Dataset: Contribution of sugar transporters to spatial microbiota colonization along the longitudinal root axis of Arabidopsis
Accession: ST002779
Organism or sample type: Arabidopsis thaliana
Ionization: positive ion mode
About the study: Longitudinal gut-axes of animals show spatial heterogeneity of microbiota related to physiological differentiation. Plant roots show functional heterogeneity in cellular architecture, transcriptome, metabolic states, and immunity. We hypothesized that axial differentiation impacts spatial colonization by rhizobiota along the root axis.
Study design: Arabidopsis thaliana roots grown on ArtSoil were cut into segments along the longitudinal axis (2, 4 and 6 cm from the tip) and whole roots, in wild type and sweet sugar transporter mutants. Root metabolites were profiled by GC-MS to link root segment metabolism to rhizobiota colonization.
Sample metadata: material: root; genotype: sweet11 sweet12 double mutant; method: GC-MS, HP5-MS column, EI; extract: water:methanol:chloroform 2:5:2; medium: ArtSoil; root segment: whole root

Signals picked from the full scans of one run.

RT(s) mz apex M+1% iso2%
550 180.0 4.8e3 22 -
550 215.1 3.8e3 - -
552 129.0 3.1e3 - -
553 221.0 2.9e3 - -
554 113.1 2.5e3 - -
554 71.1 9.8e3 - -
554 85.1 6.9e3 - -
555 84.1 2.7e3 - -
556 129.0 2.5e3 - -
556 227.1 1.7e4 13 -
556 100.0 7.2e3 - -
556 202.0 3.7e3 24 27
556 186.0 3.0e3 22 -
557 189.0 1.5e4 - -
557 292.1 1.3e4 27 15
557 205.1 5.4e3 23 -
557 133.0 5.4e3 - -
557 102.0 4.5e3 - -
557 190.0 3.9e3 - -
557 103.0 9.6e3 - -
557 191.0 3.1e3 - -
558 117.0 1.0e4 - -
558 101.0 7.1e3 - -
558 116.0 7.0e3 - -
558 119.0 3.2e3 - -
558 341.0 2.8e3 35 -
559 222.0 2.5e3 17 -
560 184.0 2.0e4 13 9
560 285.1 8.3e3 20 8
560 174.1 4.4e3 - -
560 86.0 3.3e3 - -
561 71.1 7.3e3 - -
561 113.1 3.6e3 - -
561 241.0 1.4e4 19 10
561 99.0 6.1e3 - -
561 255.1 7.3e3 - -
561 256.1 6.4e3 - -
563 143.0 4.5e3 - -
565 103.0 6.0e3 - -
567 281.0 1.6e4 27 16
567 355.1 1.2e4 33 24
567 267.0 1.1e4 - -
567 443.2 8.5e3 - -
567 444.1 4.1e3 - -
567 268.0 3.7e3 - -
567 445.1 2.8e3 32 16
568 217.1 5.3e3 20 19
568 213.1 3.2e3 20 -
571 132.0 1.6e4 - -
571 187.0 3.4e3 22 -
571 114.1 2.3e4 - -
571 84.1 2.3e4 - -
571 96.1 1.5e4 - -
571 110.1 1.5e4 - -
571 95.1 1.5e4 - -
571 82.1 1.3e4 - -
571 67.1 8.1e3 - -
571 157.1 7.9e3 19 29
571 81.1 7.7e3 - -
571 171.0 3.7e3 - -
571 68.1 2.8e3 - -
571 70.1 1.4e4 - -
571 86.1 4.7e3 - -
571 153.1 2.5e3 - -
572 155.1 3.0e3 - -
573 241.1 2.2e4 22 10
573 256.1 6.1e3 21 12
576 151.0 4.1e3 19 -
576 96.0 2.5e3 - -
576 91.1 1.2e4 13 -
576 217.2 1.2e4 - -
576 72.1 1.1e4 - -
576 208.1 1.1e4 - -
576 70.0 5.8e3 - -
576 175.0 4.4e3 - -
576 65.0 3.6e3 - -
576 202.0 3.5e3 - -
576 209.0 3.2e3 - -
576 192.0 2.9e3 - -
576 90.0 2.5e3 - -
576 114.0 2.3e4 - -
576 132.0 1.9e4 - -
576 131.0 1.9e4 - -
576 190.1 1.8e4 - -
576 103.0 1.7e4 15 17
576 130.0 1.7e4 - -
576 221.1 1.6e4 22 7
576 115.0 1.3e4 - -
576 174.0 1.2e4 - -
576 163.0 1.1e4 18 10
576 191.0 1.0e4 - -
576 172.0 8.6e3 - -
576 146.1 7.1e3 - -
576 118.0 6.6e3 - -
576 71.1 6.2e3 - -
576 89.0 6.1e3 - -
576 144.0 5.9e3 - -
576 158.0 5.7e3 - -
576 86.0 5.6e3 - -
576 135.0 4.8e3 - -
576 88.0 4.7e3 - -
576 173.1 4.3e3 - -
576 87.0 3.5e3 - -
576 61.0 3.5e3 - -
576 129.0 3.1e3 - -
576 159.0 3.1e3 - -
576 262.1 2.9e3 30 -
576 84.0 2.8e3 - -
576 162.0 2.7e3 - -
576 113.1 2.7e3 - -
576 142.0 2.6e3 - -
576 85.1 5.6e3 - -
579 221.0 4.4e3 - -
579 215.1 2.7e3 - -
583 179.0 2.6e3 19 15
583 202.0 5.7e3 - -
583 100.0 3.5e3 - -
583 243.0 3.4e3 - -
583 215.1 3.1e3 - -
585 157.0 3.3e3 - -
585 111.0 2.9e3 - -
585 101.0 4.1e3 - -
585 217.0 3.0e3 - -
585 102.0 2.7e3 - -
586 247.1 5.8e3 25 13
586 116.0 3.7e3 - -
588 95.0 3.1e3 - -
588 136.0 2.6e3 - -
588 240.1 7.3e3 22 16
589 281.0 4.4e3 32 19
589 355.0 2.7e3 - -
589 221.1 8.1e3 23 14
589 118.0 2.9e3 - -
589 234.1 4.8e3 21 10
589 117.0 1.5e4 - -
589 306.1 6.9e3 - -
589 143.0 4.7e3 - -
589 233.1 3.7e3 - -
589 307.1 2.5e3 - -
590 201.1 2.3e4 19 10
590 145.1 1.0e4 - -
590 111.1 4.6e3 - -
592 217.1 3.3e3 - -
593 171.1 8.1e3 - -
594 135.0 4.2e3 - -
594 187.0 2.7e3 - -
594 114.1 1.5e4 - -
594 230.1 1.2e4 - -
594 172.0 7.8e3 - -
594 160.1 6.3e3 - -
594 205.1 6.2e3 - -
594 188.0 4.9e3 - -
594 163.1 4.5e3 19 -
594 61.0 3.4e3 11 -
594 190.0 3.3e3 - -
594 177.0 2.7e3 - -
594 132.0 2.0e4 - -
594 204.1 1.6e4 - -
594 191.1 1.2e4 21 14
594 115.0 9.0e3 - -
594 186.1 7.8e3 - -
594 159.0 7.6e3 - -
594 146.1 6.9e3 - -
594 174.0 6.8e3 - -
594 116.1 5.8e3 - -
594 216.1 5.4e3 - -
594 231.0 5.3e3 - -
594 276.1 4.6e3 - -
594 144.0 4.6e3 - -
594 176.0 4.3e3 - -
594 248.1 4.0e3 - -
594 189.0 3.5e3 - -
594 156.1 3.1e3 - -
594 223.0 2.9e3 16 -
594 173.0 2.8e3 - -
594 232.0 2.7e3 - -
594 175.0 2.5e3 - -
594 158.0 5.6e3 - -
594 168.1 3.6e3 - -
594 68.1 2.8e3 - -
594 112.1 1.6e4 - -
594 155.2 8.8e3 - -
594 82.1 4.6e3 - -
594 96.1 3.6e3 - -
595 198.2 2.1e4 18 -
595 84.1 2.1e4 - -
595 113.1 2.1e4 - -
595 69.1 2.1e4 - -
595 127.1 2.0e4 - -
595 98.1 1.7e4 - -
595 83.1 1.6e4 - -
595 126.1 1.4e4 - -
595 97.1 1.3e4 - -
595 141.1 1.2e4 - -
595 140.1 8.7e3 - -
595 169.2 5.4e3 - -
595 111.1 4.9e3 - -
595 89.0 4.1e3 - -
595 157.0 4.1e3 - -
595 67.1 3.1e3 - -
